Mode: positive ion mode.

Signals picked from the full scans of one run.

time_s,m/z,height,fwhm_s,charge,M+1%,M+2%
269,112.018,1.4e1,6,-,-,-
270,771.149,3.8e1,4,-,-,-
270,801.156,7.8e1,3,-,-,-
271,186.956,3.0e1,3,-,-,-
271,699.086,1.7e1,3,-,-,-
271,100.512,1.3e1,6,-,-,-
272,158.002,3.7e1,2,-,-,-
272,677.154,1.6e1,5,-,-,-
273,211.095,1.4e1,6,-,-,-
274,496.183,6.8e1,3,-,-,-
276,128.955,4.2e1,33,-,-,-
277,370.222,7.0e1,3,-,-,-
277,611.124,3.2e1,6,-,-,-
277,186.956,2.6e1,7,-,-,-
278,111.020,2.9e1,7,-,-,-
278,102.018,1.9e1,7,-,-,-
278,482.198,1.6e1,3,-,-,-
278,582.113,1.5e1,2,-,-,-
278,369.097,4.3e1,3,-,-,-
278,158.005,3.5e1,3,-,-,-
278,206.077,1.9e1,3,-,-,-
278,111.985,1.6e1,13,-,-,-
279,670.126,3.4e1,4,-,-,-
279,625.111,2.6e1,3,-,-,-
279,137.061,7.2e1,2,-,-,-
279,312.111,6.6e1,4,-,-,-
279,559.107,4.2e1,2,-,-,-
279,566.204,3.9e1,4,-,-,-
280,759.149,6.0e1,2,-,-,-
280,594.107,4.3e1,4,-,-,-
280,175.073,1.6e1,3,-,-,-
281,374.978,2.3e1,4,-,-,-
281,344.233,2.0e1,3,-,-,-
281,540.199,5.2e1,3,-,-,-
281,522.168,2.6e1,4,-,-,-
281,565.121,2.0e1,5,-,-,-
282,332.147,3.7e1,4,-,-,-
282,263.081,4.0e1,2,-,-,-
282,158.004,3.2e1,9,-,-,-
284,735.838,1.8e1,4,-,-,-
284,114.973,1.3e1,5,-,-,-
284,831.165,4.2e1,3,-,-,-
284,186.952,2.7e1,6,-,-,-
285,655.131,5.9e1,3,-,-,-
285,699.000,1.7e1,4,-,-,-
286,596.115,3.0e1,6,-,-,-
287,130.011,2.1e1,12,-,-,-
287,787.162,2.0e1,3,-,-,-
287,112.021,1.5e1,10,-,-,-
287,325.092,1.3e1,5,-,-,-
287,518.113,5.0e1,3,-,-,-
287,482.228,3.3e1,5,-,-,-
287,498.218,1.5e1,3,-,-,-
287,110.022,1.4e1,24,-,-,-
288,510.250,6.7e1,4,-,-,-
288,171.993,2.0e1,4,-,-,-
289,577.109,7.3e1,13,-,-,-
289,504.163,1.6e1,3,-,-,-
290,374.979,7.1e1,3,-,-,-
290,758.286,3.7e1,2,-,-,-
290,165.053,5.1e1,2,-,-,-
291,833.143,2.7e1,3,-,-,-
291,834.134,2.4e1,3,-,-,-
291,815.124,3.6e1,3,-,-,-
292,1571.284,3.5e1,3,1,80,-
292,794.092,6.5e1,4,-,-,-
292,211.128,5.1e1,5,-,-,-
292,1541.263,4.6e1,3,-,-,-
292,1595.179,4.5e1,4,-,-,-
292,624.231,4.0e1,6,-,-,-
292,798.116,3.4e1,3,-,-,-
292,785.138,2.9e1,4,-,-,-
292,565.119,2.4e1,6,-,-,-
292,827.063,2.2e1,5,-,-,-
292,812.608,1.7e1,5,-,-,-
293,770.124,6.3e1,3,-,-,-
293,413.038,3.1e1,3,-,-,-
293,413.545,1.5e1,2,-,-,-
294,479.073,2.8e1,4,-,-,-
294,786.130,1.7e1,4,-,-,-
294,525.103,1.3e1,3,-,-,-
296,169.977,1.5e1,7,-,-,-
296,110.024,1.5e1,5,-,-,-
296,319.024,1.4e1,3,-,-,-
296,207.064,7.7e1,4,-,-,-
296,677.150,5.0e1,3,-,-,-
297,542.273,2.1e1,4,-,-,-
297,567.129,5.8e1,3,-,-,-
297,579.124,3.8e1,4,-,-,-
297,581.104,3.5e1,4,-,-,-
297,787.133,1.7e1,4,-,-,-
297,115.968,1.3e1,6,-,-,-
298,158.001,3.1e1,6,-,-,-
298,182.188,7.3e1,4,-,-,-
299,186.954,3.1e1,4,-,-,-
300,594.229,7.0e1,6,-,-,-
300,596.115,2.6e1,4,-,-,-
300,773.147,2.6e1,3,-,-,-
300,496.235,2.4e1,3,-,-,-
301,112.019,2.1e1,10,-,-,-
301,438.074,4.7e1,4,-,-,-
302,209.148,7.1e1,4,-,-,-
302,227.081,1.3e1,2,-,-,-
303,158.005,3.1e1,4,-,-,-
303,130.968,5.7e1,10,-,-,-
303,341.125,2.3e1,3,-,-,-
304,655.140,5.6e1,3,-,-,-
304,589.155,4.3e1,3,-,-,-
305,596.127,2.4e1,4,-,-,-
305,580.127,1.5e1,3,-,-,-
305,347.061,4.6e1,5,-,-,-
305,111.022,4.1e1,27,-,-,-
306,111.987,1.8e1,4,-,-,-
306,145.934,1.3e1,5,-,-,-
307,743.140,6.2e1,3,-,-,-
307,447.150,3.7e1,3,-,-,-
307,186.954,3.1e1,10,-,-,-
308,787.132,4.4e1,4,1,41,-
308,552.217,3.3e1,3,-,-,-
309,787.147,5.9e1,4,-,-,-
310,128.955,4.9e1,25,-,-,-
310,102.013,2.3e1,2,-,-,-
310,154.983,1.4e1,5,-,-,-
311,565.121,1.6e1,6,-,-,-
311,519.196,1.7e1,3,-,-,-
311,378.222,1.3e1,3,-,-,-
312,341.114,1.9e1,6,-,-,-
312,102.019,1.3e1,4,-,-,-
312,112.015,1.5e1,4,-,-,-
313,357.116,5.4e1,3,-,-,-
313,141.960,4.2e1,11,-,-,-
314,130.967,5.1e1,5,-,-,-
314,543.132,1.4e1,4,-,-,-
314,105.036,4.6e1,3,-,-,-
314,288.993,1.9e1,3,-,-,-
315,383.129,1.5e1,3,-,-,-
315,401.135,3.7e1,4,-,-,-
315,123.048,2.6e1,4,-,-,-
316,149.025,2.0e1,4,-,-,-
316,130.007,1.9e1,3,-,-,-
316,111.985,1.7e1,6,-,-,-
316,891.093,5.4e1,3,-,-,-
316,893.104,1.3e1,4,-,-,-
318,592.012,7.1e1,4,1,27,-
318,766.242,2.8e1,3,-,-,-
318,522.211,6.8e1,4,-,-,-
318,525.086,4.7e1,2,-,-,-
318,1007.157,2.8e1,2,-,-,-
320,771.147,2.5e1,7,-,-,-
321,845.130,7.6e1,3,1,53,-
321,351.049,4.8e1,3,-,-,-
321,186.952,3.2e1,8,-,-,-
321,110.022,1.6e1,12,-,-,-
321,149.132,1.5e1,3,-,-,-
323,111.021,4.6e1,15,-,-,-
324,835.184,5.7e1,4,-,-,-
324,285.157,4.3e1,3,-,-,-
324,102.018,2.0e1,5,-,-,-
324,520.192,4.9e1,8,-,-,-
325,867.211,2.0e1,3,-,-,-
326,158.002,3.6e1,26,-,-,-
326,775.139,3.3e1,3,-,-,-
326,111.987,1.9e1,8,-,-,-
327,112.019,1.9e1,14,-,-,-
327,149.024,1.6e1,3,-,-,-
328,130.969,5.6e1,15,-,-,-
328,102.014,1.7e1,7,-,-,-
328,141.960,3.5e1,4,-,-,-
328,641.143,2.2e1,3,-,-,-
329,392.235,3.3e1,3,-,-,-
329,115.968,1.6e1,8,-,-,-
330,677.179,1.8e1,6,-,-,-
330,169.977,1.5e1,14,-,-,-
331,964.158,1.6e1,4,-,-,-
331,771.139,3.4e1,4,-,-,-
332,775.157,2.8e1,3,-,-,-
332,285.158,4.4e1,5,-,-,-
332,157.999,3.6e1,4,-,-,-
332,714.138,2.3e1,5,-,-,-
332,756.183,1.9e1,4,-,-,-
333,801.151,5.7e1,4,-,-,-
333,100.512,1.4e1,9,-,-,-
334,835.181,5.2e1,3,-,-,-
334,802.164,2.9e1,3,-,-,-
334,112.018,2.1e1,5,-,-,-
335,433.216,4.8e1,2,-,-,-
335,271.178,3.5e1,2,-,-,-
335,171.995,1.4e1,6,-,-,-
336,113.969,5.7e1,16,-,-,-
336,100.515,1.4e1,6,-,-,-
337,796.246,1.6e1,5,-,-,-
338,130.015,1.7e1,4,-,-,-
338,171.989,1.3e1,8,-,-,-
338,115.970,1.4e1,6,-,-,-
339,599.264,4.9e1,3,1,37,-
339,158.003,3.6e1,13,-,-,-
340,111.984,2.1e1,6,-,-,-
341,141.962,3.7e1,14,-,-,-
341,589.113,1.9e1,4,-,-,-
341,112.022,1.7e1,7,-,-,-
342,659.120,5.0e1,3,-,-,-
342,102.017,1.5e1,13,-,-,-
343,515.216,6.1e1,3,-,-,-
343,773.185,5.3e1,5,-,-,-
343,741.137,3.4e1,5,-,-,-
343,169.975,1.7e1,4,-,-,-
344,579.096,5.2e1,4,-,-,-
345,128.954,5.7e1,28,-,-,-
345,186.952,3.0e1,8,-,-,-
345,916.373,2.0e1,2,-,-,-
346,213.144,5.9e1,2,-,-,-
349,186.957,2.9e1,4,-,-,-
349,110.024,1.3e1,8,-,-,-
349,130.013,1.3e1,11,-,-,-
350,128.957,4.0e1,4,-,-,-
350,102.021,1.6e1,7,-,-,-
350,219.097,6.2e1,2,-,-,-
351,1123.040,6.3e1,4,-,-,-
351,141.960,4.6e1,4,1,18,-
352,113.967,6.5e1,18,1,16,23
354,139.040,6.6e1,4,-,-,-
354,121.032,2.8e1,4,-,-,-
354,775.148,2.6e1,3,-,-,-
355,831.164,4.3e1,4,-,-,-
355,1048.125,1.9e1,4,-,-,-
355,690.148,1.4e1,3,-,-,-
356,311.110,3.8e1,4,-,-,-
356,358.123,4.7e1,3,-,-,-
357,111.988,1.9e1,4,-,-,-
358,130.969,5.5e1,41,-,-,-
358,186.951,3.9e1,7,-,-,-
358,111.984,2.1e1,7,-,-,-
358,130.006,1.7e1,9,-,-,-
359,745.130,4.3e1,3,-,-,-
359,112.017,2.3e1,23,-,-,-
360,193.119,7.3e1,4,-,-,-
361,169.975,1.3e1,7,-,-,-
362,130.971,5.6e1,9,-,-,-
362,115.969,1.9e1,17,-,-,-
363,700.145,6.7e1,4,-,-,-
363,353.069,3.0e1,5,-,-,-
363,130.014,1.5e1,3,-,-,-
364,775.136,5.0e1,4,-,-,-
365,497.116,2.1e1,4,-,-,-
365,527.113,2.9e1,5,-,-,-
366,671.146,5.2e1,4,-,-,-
366,186.955,3.5e1,14,-,-,-
366,100.512,1.5e1,10,-,-,-
367,761.136,1.8e1,4,-,-,-
368,629.086,5.3e1,3,-,-,-
369,113.967,6.0e1,16,-,-,-
369,112.016,2.0e1,11,-,-,-
371,158.002,4.1e1,6,-,-,-
372,186.953,3.7e1,4,-,-,-
372,111.984,2.5e1,4,-,-,-
372,102.014,2.0e1,6,-,-,-
372,442.233,2.0e1,3,-,-,-
373,659.153,4.7e1,4,-,-,-
374,824.269,4.2e1,3,-,-,-
374,479.114,1.8e1,5,-,-,-
374,154.991,1.4e1,5,-,-,-
374,557.117,7.1e1,4,-,-,-
374,227.015,2.0e1,3,-,-,-
375,115.079,2.6e1,3,-,-,-
376,128.953,5.6e1,26,-,-,-
377,130.011,2.2e1,12,-,-,-
377,509.110,3.2e1,3,-,-,-
377,169.978,2.0e1,6,-,-,-
378,102.019,1.6e1,4,-,-,-
379,430.105,4.8e1,4,-,-,-
380,430.099,6.1e1,5,-,-,-
380,179.139,3.7e1,3,-,-,-
380,714.220,3.0e1,3,-,-,-
380,614.120,1.5e1,4,-,-,-
380,481.282,7.3e1,4,1,36,-
380,102.023,1.5e1,4,-,-,-
382,669.130,6.7e1,3,1,46,-
382,457.085,4.6e1,3,-,-,-
382,115.972,1.4e1,9,-,-,-
383,478.116,5.3e1,3,-,-,-
383,114.973,1.5e1,8,-,-,-
383,112.019,2.7e1,23,-,-,-
384,824.223,7.2e1,3,-,-,-
384,556.104,4.4e1,3,-,-,-
384,186.954,3.9e1,14,-,-,-
384,177.053,3.1e1,5,-,-,-
385,547.254,6.2e1,3,-,-,-
385,803.146,6.1e1,4,-,-,-
387,154.984,1.5e1,4,-,-,-
388,128.954,6.0e1,42,-,-,-
388,130.013,2.2e1,7,-,-,-
388,925.194,1.3e1,5,-,-,-
388,419.070,6.4e1,3,-,-,-
389,729.135,6.5e1,3,-,-,-
389,139.989,1.5e1,13,-,-,-
390,110.021,2.5e1,5,-,-,-
390,169.975,1.4e1,5,-,-,-
391,154.994,1.6e1,4,-,-,-
392,111.988,2.1e1,9,-,-,-
392,112.962,1.6e1,9,-,-,-
396,159.964,1.4e1,3,-,-,-
396,130.012,2.1e1,6,-,-,-
397,169.978,1.4e1,4,-,-,-
398,315.211,4.5e1,3,-,-,-
398,111.990,1.9e1,7,-,-,-
398,171.993,1.6e1,4,-,-,-
398,703.246,3.6e1,3,-,-,-
399,141.962,4.2e1,11,-,-,-
399,477.243,2.5e1,5,-,-,-
399,477.251,2.6e1,4,-,-,-
400,100.511,1.4e1,30,-,-,-
402,111.983,2.0e1,5,-,-,-
402,141.958,3.7e1,8,-,-,-
403,647.219,1.3e1,3,-,-,-
404,159.118,1.6e1,4,-,-,-
404,186.956,4.4e1,11,-,-,-
404,557.113,2.0e1,3,-,-,-
405,158.002,3.6e1,31,-,-,-
406,154.986,2.1e1,5,-,-,-
406,821.178,1.9e1,5,-,-,-
407,171.986,1.8e1,5,-,-,-
407,115.966,1.3e1,6,-,-,-
408,186.951,4.7e1,6,-,-,-
409,141.963,3.6e1,7,-,-,-
409,112.966,1.4e1,3,-,-,-
413,111.985,2.2e1,14,-,-,-
414,141.959,3.9e1,13,-,-,-
414,112.959,1.4e1,7,-,-,-
416,128.951,4.9e1,10,-,-,-
417,145.931,1.5e1,2,-,-,-
418,100.512,1.6e1,12,-,-,-
418,171.990,1.3e1,8,-,-,-
418,156.968,1.3e1,3,-,-,-
419,115.969,2.0e1,7,-,-,-
419,169.974,1.9e1,8,-,-,-
420,113.967,6.6e1,55,-,-,-
420,599.261,5.5e1,4,-,-,-
420,600.257,1.7e1,4,-,-,-
422,141.964,3.8e1,4,-,-,-
422,143.962,1.3e1,5,-,-,-
423,130.969,6.4e1,53,-,-,-
424,110.019,2.0e1,17,-,-,-
424,102.018,2.3e1,4,-,-,-
425,130.009,2.4e1,13,-,-,-
425,158.006,3.2e1,7,-,-,-
425,330.061,2.8e1,4,-,-,-
426,139.993,1.3e1,8,-,-,-
426,645.226,2.2e1,6,-,-,-
427,141.961,4.5e1,12,-,-,-
427,186.955,3.8e1,20,-,-,-
427,549.099,1.7e1,4,-,-,-
429,150.137,2.0e1,4,-,-,-
429,107.091,1.9e1,6,-,-,-
429,374.267,6.6e1,5,-,-,-
429,367.163,6.3e1,6,-,-,-
429,360.256,5.8e1,6,-,-,-
429,196.138,4.3e1,5,-,-,-
429,594.237,3.9e1,3,-,-,-
429,353.198,3.4e1,5,-,-,-
429,732.286,1.7e1,5,-,-,-
429,663.346,1.6e1,3,-,-,-
429,712.767,1.4e1,4,-,-,-
430,603.377,6.9e1,3,-,-,-
430,235.162,6.3e1,6,-,-,-
430,307.075,5.7e1,5,-,-,-
430,277.197,4.0e1,5,-,-,-
430,267.050,3.7e1,5,-,-,-
430,424.129,3.6e1,5,1,37,-
430,1094.408,3.1e1,4,-,-,-
430,283.100,2.2e1,4,-,-,-
430,718.324,2.0e1,3,-,-,-
430,696.329,1.6e1,4,-,-,-
430,1038.502,1.6e1,3,-,-,-
430,159.116,6.5e1,5,-,-,-
430,346.237,6.3e1,4,-,-,-
430,177.124,6.0e1,5,-,-,-
430,585.363,4.8e1,3,-,-,-
430,267.056,4.6e1,6,-,-,-
430,135.119,3.9e1,5,-,-,-
430,167.143,3.0e1,5,-,-,-
431,708.321,7.3e1,4,1,56,-
431,692.314,4.8e1,4,-,-,-
431,506.319,4.1e1,3,-,-,-
431,133.101,3.3e1,7,-,-,-
431,776.224,1.3e1,3,-,-,-
431,213.143,6.0e1,5,-,-,-
432,697.283,6.7e1,5,1,41,-
432,135.116,3.1e1,6,-,-,-
433,498.114,3.3e1,2,-,-,-
433,102.014,1.5e1,5,-,-,-
434,169.978,1.7e1,6,-,-,-
435,364.108,2.2e1,2,-,-,-
436,130.007,1.6e1,4,-,-,-
436,102.015,1.3e1,3,-,-,-
437,186.959,4.8e1,3,-,-,-
437,145.935,1.6e1,4,-,-,-
438,141.963,5.0e1,4,-,-,-
440,186.952,4.5e1,6,-,-,-
440,141.959,3.7e1,8,-,-,-
440,130.013,2.1e1,7,-,-,-
